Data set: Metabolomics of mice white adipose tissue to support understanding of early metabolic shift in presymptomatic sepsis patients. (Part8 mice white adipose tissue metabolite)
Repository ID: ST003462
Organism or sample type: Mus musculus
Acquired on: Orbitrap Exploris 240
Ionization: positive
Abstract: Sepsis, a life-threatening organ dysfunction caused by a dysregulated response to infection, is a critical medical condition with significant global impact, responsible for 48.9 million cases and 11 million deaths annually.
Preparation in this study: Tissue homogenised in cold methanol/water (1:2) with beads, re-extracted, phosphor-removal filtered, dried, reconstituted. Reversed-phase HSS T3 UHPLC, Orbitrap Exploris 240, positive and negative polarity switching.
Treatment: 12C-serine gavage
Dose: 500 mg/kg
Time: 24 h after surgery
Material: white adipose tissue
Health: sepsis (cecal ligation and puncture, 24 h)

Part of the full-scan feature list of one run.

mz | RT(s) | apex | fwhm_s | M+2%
132.958 | 1 | 7.3e5 | 3 | -
150.969 | 7 | 1.1e6 | 16 | -
132.958 | 8 | 2.0e6 | 8 | -
117.959 | 10 | 1.4e6 | 9 | -
159.013 | 15 | 8.1e5 | 31 | -
118.086 | 18 | 8.7e5 | 9 | -
132.958 | 22 | 8.0e5 | 5 | -
118.086 | 25 | 8.4e5 | 4 | -
118.086 | 28 | 8.6e5 | 9 | -
117.959 | 32 | 1.6e6 | 23 | -
118.086 | 39 | 8.7e5 | 7 | -
89.964 | 41 | 6.9e5 | 3 | -
117.959 | 42 | 1.5e6 | 3 | -
118.086 | 48 | 7.4e5 | 6 | -
89.964 | 52 | 7.1e5 | 18 | -
117.959 | 55 | 1.6e6 | 66 | -
203.223 | 55 | 6.1e6 | 3 | 1
129.139 | 55 | 6.5e5 | 4 | -
146.165 | 58 | 3.9e6 | 4 | -
118.086 | 59 | 8.2e5 | 11 | -
72.081 | 61 | 1.6e6 | 2 | -
84.960 | 61 | 3.0e6 | 4 | -
112.087 | 65 | 3.0e6 | 4 | -
90.977 | 66 | 2.0e6 | 3 | -
226.951 | 66 | 1.9e6 | 2 | -
158.964 | 66 | 1.1e6 | 2 | -
357.056 | 66 | 8.3e5 | 4 | -
335.074 | 66 | 2.1e6 | 4 | 3
219.026 | 67 | 1.7e6 | 3 | -
203.053 | 68 | 5.5e6 | 3 | -
198.097 | 68 | 2.6e6 | 3 | -
383.116 | 68 | 1.2e6 | 3 | -
118.086 | 68 | 9.2e5 | 9 | -
126.022 | 68 | 6.1e6 | 3 | 4
156.077 | 68 | 4.1e6 | 3 | 1
189.160 | 68 | 1.1e6 | 3 | -
170.092 | 68 | 7.5e5 | 3 | -
184.073 | 69 | 2.2e7 | 3 | 1
126.103 | 69 | 1.2e6 | 3 | -
110.027 | 70 | 5.2e6 | 3 | 5
113.000 | 70 | 1.1e6 | 3 | -
92.016 | 70 | 9.5e5 | 3 | -
90.055 | 70 | 8.2e5 | 3 | -
147.076 | 71 | 5.2e6 | 3 | -
130.050 | 71 | 3.3e6 | 3 | -
118.086 | 72 | 9.0e5 | 6 | -
120.102 | 72 | 4.2e6 | 3 | -
175.119 | 72 | 1.5e6 | 4 | -
346.998 | 72 | 8.5e5 | 2 | -
358.035 | 73 | 9.9e5 | 3 | -
605.108 | 73 | 9.5e5 | 2 | -
357.027 | 73 | 8.0e5 | 3 | -
348.007 | 73 | 7.5e5 | 3 | -
258.110 | 74 | 4.0e8 | 3 | 1
284.106 | 74 | 2.0e7 | 3 | -
515.213 | 74 | 6.0e6 | 3 | -
280.092 | 74 | 5.5e6 | 3 | -
283.110 | 74 | 5.3e6 | 3 | -
157.170 | 74 | 2.6e6 | 3 | -
148.060 | 74 | 1.5e6 | 3 | -
296.066 | 74 | 1.2e6 | 3 | -
153.092 | 74 | 8.4e5 | 3 | -
104.107 | 77 | 2.3e8 | 3 | -
105.110 | 77 | 1.3e7 | 3 | -
118.086 | 78 | 9.5e7 | 3 | -
221.186 | 78 | 7.6e6 | 3 | -
119.090 | 78 | 4.8e6 | 4 | -
235.165 | 78 | 1.2e6 | 3 | -
173.042 | 80 | 1.3e6 | 3 | 4
198.089 | 80 | 5.6e6 | 3 | -
187.037 | 81 | 3.4e6 | 3 | -
246.181 | 81 | 1.4e6 | 3 | -
204.087 | 81 | 8.1e5 | 3 | -
171.169 | 84 | 4.8e8 | 3 | 1
170.163 | 84 | 5.5e6 | 3 | -
69.137 | 84 | 1.9e6 | 3 | -
172.166 | 84 | 1.5e6 | 3 | -
341.331 | 84 | 1.3e6 | 3 | -
111.148 | 84 | 7.2e5 | 3 | -
162.112 | 84 | 2.1e8 | 3 | -
103.039 | 84 | 5.8e6 | 4 | -
202.078 | 84 | 2.2e6 | 4 | -
332.274 | 84 | 1.3e6 | 3 | -
102.091 | 84 | 1.1e6 | 3 | -
85.028 | 84 | 8.3e5 | 3 | -
203.086 | 84 | 7.3e5 | 4 | -
188.176 | 85 | 1.1e6 | 2 | -
69.045 | 85 | 7.7e5 | 3 | -
76.076 | 86 | 8.6e5 | 2 | -
118.086 | 87 | 2.3e6 | 6 | -
76.076 | 87 | 8.6e5 | 3 | -
116.071 | 88 | 7.0e6 | 3 | -
70.065 | 88 | 1.4e6 | 2 | -
204.087 | 88 | 1.4e6 | 3 | -
186.076 | 88 | 7.0e5 | 3 | -
137.071 | 89 | 1.1e6 | 3 | -
138.055 | 91 | 9.0e5 | 3 | -
132.077 | 93 | 4.4e7 | 3 | -
114.066 | 93 | 6.4e6 | 3 | -
146.118 | 93 | 5.3e6 | 2 | -
118.086 | 93 | 2.7e6 | 3 | -
133.080 | 93 | 1.9e6 | 3 | -
90.055 | 93 | 1.9e6 | 3 | -
210.061 | 95 | 1.4e6 | 4 | -
222.112 | 96 | 1.2e6 | 23 | -
230.096 | 97 | 1.5e6 | 4 | 5
89.964 | 102 | 7.0e5 | 56 | -
74.096 | 103 | 1.6e6 | 4 | -
80.049 | 106 | 9.3e5 | 10 | -
81.053 | 108 | 1.9e6 | 8 | -
80.049 | 109 | 3.7e7 | 4 | -
72.081 | 110 | 7.9e5 | 3 | -
265.112 | 113 | 1.1e6 | 3 | -
198.209 | 113 | 8.7e6 | 3 | -
256.275 | 113 | 7.5e5 | 3 | -
224.128 | 114 | 8.5e6 | 11 | 1
118.086 | 119 | 8.4e5 | 4 | -
117.959 | 127 | 1.6e6 | 22 | -
118.086 | 127 | 9.0e5 | 7 | -
160.133 | 128 | 1.7e7 | 4 | -
101.060 | 128 | 6.8e5 | 4 | -
118.086 | 130 | 9.3e5 | 3 | -
118.086 | 134 | 9.1e5 | 6 | -
89.964 | 141 | 7.2e5 | 18 | -
117.959 | 145 | 1.6e6 | 18 | 11
118.086 | 146 | 9.8e5 | 10 | -
204.123 | 147 | 6.6e7 | 5 | 1
145.049 | 147 | 8.6e5 | 5 | -
118.086 | 175 | 9.2e5 | 24 | -
112.051 | 200 | 1.4e6 | 6 | -
244.093 | 200 | 7.4e5 | 6 | 1
118.086 | 212 | 8.8e5 | 18 | -
117.959 | 227 | 1.7e6 | 155 | -
116.107 | 230 | 7.4e5 | 5 | -
89.964 | 232 | 8.5e5 | 108 | -
118.086 | 238 | 9.8e5 | 16 | -
142.165 | 241 | 1.8e7 | 6 | 1
96.159 | 241 | 9.4e6 | 5 | -
242.089 | 242 | 6.9e5 | 6 | 11
141.158 | 242 | 2.7e6 | 4 | -
95.153 | 242 | 1.5e6 | 5 | 2
118.086 | 249 | 1.1e6 | 12 | -
222.112 | 254 | 3.3e6 | 6 | -
137.046 | 256 | 2.3e7 | 2 | -
159.028 | 257 | 1.6e6 | 4 | -
224.128 | 258 | 2.2e7 | 6 | 1
248.149 | 258 | 2.4e6 | 3 | -
118.086 | 258 | 1.1e6 | 10 | -
80.049 | 259 | 2.6e6 | 11 | -
167.091 | 262 | 7.0e5 | 11 | -
262.129 | 263 | 1.4e6 | 3 | -
112.051 | 263 | 1.2e6 | 3 | -
158.154 | 267 | 2.5e6 | 3 | -
202.180 | 271 | 4.1e7 | 3 | 1
248.149 | 273 | 1.3e7 | 3 | -
171.149 | 277 | 1.8e7 | 3 | -
113.035 | 277 | 2.4e6 | 3 | -
267.059 | 277 | 2.2e6 | 3 | -
245.077 | 277 | 6.7e5 | 3 | -
132.958 | 282 | 7.7e5 | 14 | -
123.055 | 284 | 1.9e7 | 3 | -
185.165 | 285 | 5.5e6 | 3 | -
194.118 | 286 | 8.4e6 | 7 | 1
80.049 | 286 | 9.9e5 | 32 | -
218.139 | 287 | 4.0e6 | 3 | -
219.712 | 287 | 2.9e6 | 3 | -
118.086 | 291 | 1.0e6 | 5 | -
252.159 | 293 | 1.1e6 | 7 | -
132.958 | 294 | 8.6e5 | 7 | -
153.066 | 297 | 1.9e6 | 3 | -
154.050 | 297 | 7.1e5 | 3 | -
118.086 | 300 | 1.0e6 | 7 | -
132.958 | 303 | 9.7e5 | 10 | -
137.046 | 304 | 2.2e7 | 3 | -
269.088 | 304 | 6.1e6 | 3 | 1
291.070 | 304 | 4.9e6 | 3 | 1
153.066 | 304 | 1.6e6 | 3 | -
537.169 | 304 | 1.3e6 | 3 | -
262.165 | 304 | 1.2e6 | 3 | -
307.044 | 304 | 1.2e6 | 3 | 7
118.086 | 305 | 1.1e6 | 6 | -
223.117 | 306 | 1.1e6 | 23 | -
151.096 | 309 | 2.8e6 | 3 | 1
89.060 | 309 | 9.4e5 | 4 | -
118.086 | 311 | 1.0e6 | 9 | -
132.958 | 312 | 1.0e6 | 9 | -
243.183 | 312 | 7.9e5 | 3 | -
208.133 | 314 | 1.2e6 | 6 | -
192.138 | 320 | 9.3e5 | 4 | -
285.083 | 320 | 8.4e5 | 4 | -
153.041 | 321 | 1.2e6 | 4 | -
268.104 | 323 | 1.7e6 | 4 | -
98.175 | 324 | 2.7e6 | 3 | -
132.958 | 325 | 1.0e6 | 13 | -
243.183 | 325 | 8.6e6 | 3 | -
485.358 | 325 | 1.8e6 | 3 | -
118.086 | 326 | 1.0e6 | 13 | -
252.109 | 327 | 9.0e5 | 4 | -
252.159 | 330 | 7.2e5 | 7 | -
174.136 | 332 | 1.5e8 | 3 | 1
128.131 | 332 | 5.3e7 | 3 | -
127.125 | 332 | 1.2e7 | 3 | -
173.130 | 332 | 9.2e6 | 3 | -
196.118 | 332 | 4.0e6 | 3 | -
574.313 | 332 | 2.6e6 | 3 | 12
157.110 | 332 | 2.2e6 | 3 | -
274.061 | 332 | 1.7e6 | 4 | 11
401.185 | 332 | 1.6e6 | 3 | 15
573.306 | 332 | 1.2e6 | 3 | -
746.435 | 332 | 1.1e6 | 3 | 12
156.104 | 332 | 1.0e6 | 3 | -
137.087 | 332 | 9.4e5 | 3 | -
347.266 | 332 | 9.2e5 | 3 | -
126.118 | 332 | 8.8e5 | 3 | -
80.049 | 332 | 6.9e5 | 3 | -
611.761 | 332 | 6.7e5 | 3 | -
232.154 | 333 | 1.0e6 | 3 | -
166.086 | 334 | 2.2e6 | 3 | -
120.081 | 334 | 1.3e6 | 3 | -
118.086 | 336 | 9.7e5 | 9 | -
132.958 | 337 | 1.2e6 | 14 | -
80.049 | 337 | 6.8e5 | 137 | -
232.154 | 338 | 6.3e6 | 3 | -
243.183 | 338 | 1.1e7 | 3 | -
485.358 | 338 | 1.8e6 | 3 | 5
316.212 | 338 | 1.4e6 | 3 | -
302.196 | 340 | 1.7e6 | 3 | -
195.123 | 341 | 9.3e6 | 4 | 1
89.060 | 341 | 1.0e6 | 4 | -
133.086 | 341 | 9.5e5 | 4 | -
118.086 | 342 | 9.7e5 | 3 | -
384.772 | 345 | 2.3e6 | 3 | -
256.850 | 345 | 6.8e5 | 3 | -
150.969 | 347 | 6.7e5 | 58 | -
132.958 | 348 | 1.2e6 | 6 | -
118.086 | 348 | 1.0e6 | 6 | -
220.118 | 348 | 4.2e6 | 3 | 1
221.170 | 350 | 1.1e6 | 3 | -
300.217 | 353 | 8.1e5 | 3 | -
384.772 | 354 | 2.8e6 | 3 | -
256.850 | 354 | 1.2e6 | 3 | -
316.212 | 355 | 1.2e7 | 3 | 2
132.958 | 355 | 1.2e6 | 8 | -
253.128 | 355 | 1.2e6 | 3 | -
118.086 | 356 | 9.9e5 | 8 | -
132.958 | 360 | 1.3e6 | 5 | -
239.149 | 361 | 1.4e7 | 3 | 1
256.175 | 361 | 1.1e6 | 3 | -
133.086 | 361 | 8.9e5 | 3 | -
132.958 | 365 | 1.3e6 | 4 | -
300.199 | 366 | 2.6e6 | 4 | -
599.390 | 366 | 1.4e6 | 4 | 7
225.121 | 368 | 7.1e5 | 5 | -
159.065 | 369 | 4.3e6 | 4 | -
314.181 | 369 | 8.0e5 | 3 | -
297.154 | 369 | 6.9e5 | 3 | -
199.058 | 370 | 2.0e6 | 5 | -
132.958 | 370 | 1.3e6 | 9 | -
316.212 | 370 | 1.9e7 | 3 | 2
117.055 | 371 | 1.6e6 | 5 | -
118.086 | 371 | 1.0e6 | 72 | -
155.154 | 372 | 7.8e6 | 3 | -
300.200 | 373 | 8.9e6 | 3 | -
283.175 | 373 | 6.5e6 | 3 | 2
599.390 | 373 | 1.7e6 | 3 | 8
300.700 | 373 | 1.5e6 | 3 | -
246.170 | 377 | 1.9e6 | 3 | -
132.958 | 377 | 1.2e6 | 4 | -
441.788 | 379 | 2.4e6 | 4 | -
358.207 | 379 | 9.1e5 | 3 | -
130.159 | 382 | 2.4e6 | 3 | -
132.958 | 382 | 1.2e6 | 5 | -
344.228 | 382 | 5.9e6 | 3 | 2
114.091 | 382 | 5.1e6 | 3 | -
327.201 | 382 | 1.9e6 | 3 | -
272.186 | 384 | 1.7e6 | 3 | -
132.958 | 385 | 1.1e6 | 3 | -
402.233 | 386 | 9.6e5 | 3 | -
388.254 | 389 | 7.7e6 | 3 | 4
205.083 | 389 | 1.0e6 | 4 | -
117.070 | 389 | 9.5e5 | 3 | -
371.228 | 389 | 7.8e5 | 3 | -
227.175 | 391 | 3.5e6 | 3 | -
430.244 | 391 | 8.1e5 | 3 | -
174.149 | 392 | 8.9e5 | 4 | -
446.260 | 392 | 6.9e5 | 3 | -
252.166 | 394 | 7.8e5 | 3 | -
132.958 | 395 | 1.2e6 | 10 | -
432.280 | 395 | 4.0e6 | 3 | 4
331.989 | 397 | 1.1e6 | 4 | -
476.306 | 400 | 3.8e6 | 3 | -
238.099 | 401 | 2.2e8 | 3 | 33
207.057 | 401 | 2.3e6 | 3 | 34
220.089 | 401 | 1.1e6 | 3 | 28
125.016 | 401 | 1.1e6 | 3 | -
179.062 | 401 | 8.2e5 | 3 | -
430.243 | 402 | 8.7e6 | 3 | 5
221.111 | 402 | 4.8e6 | 3 | 4
224.084 | 402 | 8.8e5 | 3 | -
520.333 | 404 | 2.8e6 | 3 | -
275.113 | 404 | 8.5e5 | 6 | -
186.149 | 404 | 7.7e5 | 3 | -
713.422 | 404 | 7.2e5 | 3 | -
357.215 | 405 | 1.3e6 | 3 | -
340.259 | 406 | 6.7e5 | 3 | -
564.359 | 407 | 2.1e6 | 3 | -
698.863 | 408 | 7.5e5 | 3 | -
699.114 | 408 | 6.7e5 | 3 | -
608.385 | 410 | 1.3e6 | 3 | -
170.117 | 411 | 4.0e6 | 3 | -
188.128 | 411 | 7.7e5 | 3 | -
210.110 | 411 | 7.2e5 | 3 | -
172.133 | 412 | 3.0e6 | 5 | -
194.115 | 412 | 2.3e6 | 4 | -
155.107 | 412 | 1.4e6 | 5 | -
226.141 | 412 | 1.1e6 | 4 | -
173.117 | 412 | 8.2e5 | 4 | -
652.412 | 413 | 8.2e5 | 3 | -
159.065 | 414 | 6.6e6 | 3 | -
236.113 | 414 | 5.1e6 | 3 | -
267.131 | 414 | 2.4e6 | 3 | -
200.128 | 414 | 1.8e6 | 3 | -
245.150 | 414 | 6.5e5 | 3 | -
217.107 | 416 | 1.1e7 | 3 | -
173.081 | 416 | 1.1e6 | 3 | -
234.134 | 416 | 6.7e5 | 3 | -
276.181 | 417 | 1.3e6 | 3 | -
379.249 | 418 | 6.6e5 | 3 | -
401.262 | 420 | 8.2e5 | 3 | -
320.207 | 420 | 1.4e6 | 3 | -
423.275 | 421 | 1.0e6 | 3 | -
445.288 | 423 | 9.3e5 | 3 | -
203.121 | 424 | 6.7e5 | 3 | -
364.233 | 424 | 6.7e5 | 3 | -
467.301 | 424 | 1.0e6 | 3 | -
529.251 | 424 | 7.8e5 | 3 | -
489.315 | 426 | 9.3e5 | 3 | -
511.328 | 427 | 9.0e5 | 3 | -
241.204 | 428 | 3.5e6 | 3 | -
159.065 | 428 | 2.6e6 | 5 | -
533.341 | 428 | 9.4e5 | 3 | -
352.160 | 429 | 3.0e7 | 3 | 3
275.112 | 429 | 1.5e7 | 3 | 2
357.116 | 429 | 6.6e6 | 3 | 2
366.176 | 429 | 1.2e6 | 3 | -
219.138 | 429 | 1.0e6 | 3 | -
229.227 | 429 | 9.2e5 | 3 | -
373.090 | 429 | 9.0e5 | 3 | -
555.354 | 429 | 8.2e5 | 3 | -
107.085 | 430 | 7.6e5 | 5 | -
151.112 | 430 | 7.5e5 | 5 | -
577.367 | 430 | 7.3e5 | 3 | -
209.201 | 431 | 7.4e6 | 3 | -
223.130 | 431 | 8.8e5 | 5 | -
251.185 | 433 | 2.6e6 | 5 | -
218.211 | 434 | 4.7e6 | 3 | -
183.078 | 435 | 3.4e6 | 3 | -
155.047 | 435 | 1.3e6 | 3 | -
177.112 | 435 | 1.2e6 | 3 | -
103.039 | 435 | 1.1e6 | 3 | -
199.094 | 435 | 8.5e5 | 3 | -
161.096 | 436 | 3.3e6 | 3 | -
179.107 | 436 | 9.4e5 | 5 | -
211.094 | 437 | 1.1e6 | 3 | -
88.022 | 437 | 9.9e5 | 3 | -
151.112 | 437 | 9.8e5 | 3 | -
223.130 | 437 | 7.7e5 | 3 | -
133.101 | 437 | 7.1e5 | 3 | -
231.207 | 438 | 2.3e6 | 3 | -
203.128 | 438 | 6.8e5 | 3 | -
367.238 | 438 | 2.3e6 | 3 | -
163.133 | 440 | 1.5e7 | 3 | -
107.070 | 440 | 6.7e6 | 3 | -
89.060 | 440 | 4.9e6 | 3 | -
172.133 | 440 | 2.0e6 | 4 | -
101.096 | 440 | 1.7e6 | 3 | -
227.125 | 440 | 1.6e6 | 3 | -
155.107 | 440 | 9.8e5 | 5 | -
185.115 | 440 | 8.4e5 | 3 | -
129.091 | 441 | 8.4e5 | 3 | -
198.149 | 442 | 1.0e6 | 3 | -
171.149 | 443 | 3.6e7 | 3 | -
89.071 | 443 | 1.9e6 | 3 | -
177.127 | 443 | 1.0e6 | 3 | -
200.165 | 444 | 6.4e6 | 3 | -
322.210 | 444 | 4.4e6 | 3 | -
300.228 | 444 | 3.9e6 | 3 | -
222.146 | 444 | 3.0e6 | 3 | -
254.173 | 444 | 2.7e6 | 3 | -
255.207 | 444 | 2.6e6 | 3 | -
207.159 | 444 | 2.2e6 | 3 | -
183.138 | 444 | 1.1e6 | 3 | -
95.085 | 444 | 1.2e6 | 3 | -
119.086 | 444 | 1.2e6 | 3 | -
201.149 | 444 | 6.9e5 | 3 | -
289.212 | 445 | 9.8e5 | 3 | -
350.181 | 446 | 1.9e6 | 3 | -
355.136 | 446 | 8.2e5 | 3 | -
309.227 | 449 | 1.7e6 | 5 | -
770.835 | 450 | 8.4e5 | 3 | -
